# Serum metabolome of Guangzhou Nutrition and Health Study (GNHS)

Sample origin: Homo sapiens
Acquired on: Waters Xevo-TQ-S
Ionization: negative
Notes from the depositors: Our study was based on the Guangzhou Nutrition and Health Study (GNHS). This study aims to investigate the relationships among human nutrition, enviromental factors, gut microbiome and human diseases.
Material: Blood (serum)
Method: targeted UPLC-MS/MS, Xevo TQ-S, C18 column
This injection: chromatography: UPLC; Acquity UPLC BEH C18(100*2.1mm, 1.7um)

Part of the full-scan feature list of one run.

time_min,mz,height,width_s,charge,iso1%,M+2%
3.63,264.000,5.6e4,2,-,-,-
3.67,264.000,9.1e3,2,-,-,-
3.68,268.000,4.8e4,3,-,-,-
3.68,252.000,9.1e2,2,-,-,-
3.72,265.000,1.3e4,1,-,-,-
3.74,264.000,9.0e4,3,-,-,-
3.79,313.900,1.5e5,3,-,-,-
3.79,265.000,1.6e4,2,-,-,-
3.79,320.096,3.8e5,3,-,-,-
3.80,208.000,1.1e4,2,-,-,-
3.86,268.000,1.9e4,3,-,-,-
3.86,208.000,5.5e4,3,-,-,-
3.86,265.000,2.3e4,2,-,-,-
3.87,288.800,1.7e5,2,-,-,-
3.88,237.800,1.6e5,3,-,-,-
3.89,284.000,2.3e4,2,-,-,-
3.90,283.800,4.0e4,3,-,-,-
3.91,264.000,1.4e4,1,-,-,-
3.95,265.000,4.0e4,1,-,-,-
3.96,264.000,1.1e4,1,-,-,-
3.97,208.000,2.1e4,2,-,-,-
3.99,264.000,2.8e4,2,-,-,-
4.01,265.000,7.0e5,3,-,-,-
4.07,258.000,1.8e3,2,-,-,-
4.07,265.000,5.8e6,2,-,-,-
4.07,268.000,2.7e6,2,-,-,-
4.08,284.000,6.9e3,3,-,-,-
4.11,264.000,3.2e4,1,-,-,-
4.12,284.000,2.4e5,13,-,-,-
4.15,243.800,6.0e3,2,-,-,-
4.16,284.000,6.9e3,2,-,-,-
4.20,268.000,1.3e4,3,-,-,-
4.20,208.000,9.8e3,3,-,-,-
4.26,252.000,2.6e5,4,-,-,-
4.27,264.000,2.6e4,3,-,-,-
4.29,237.800,6.1e6,3,-,-,-
4.30,355.100,3.7e4,2,-,-,-
4.30,253.900,2.5e3,1,-,-,-
4.31,268.000,1.4e4,3,-,-,-
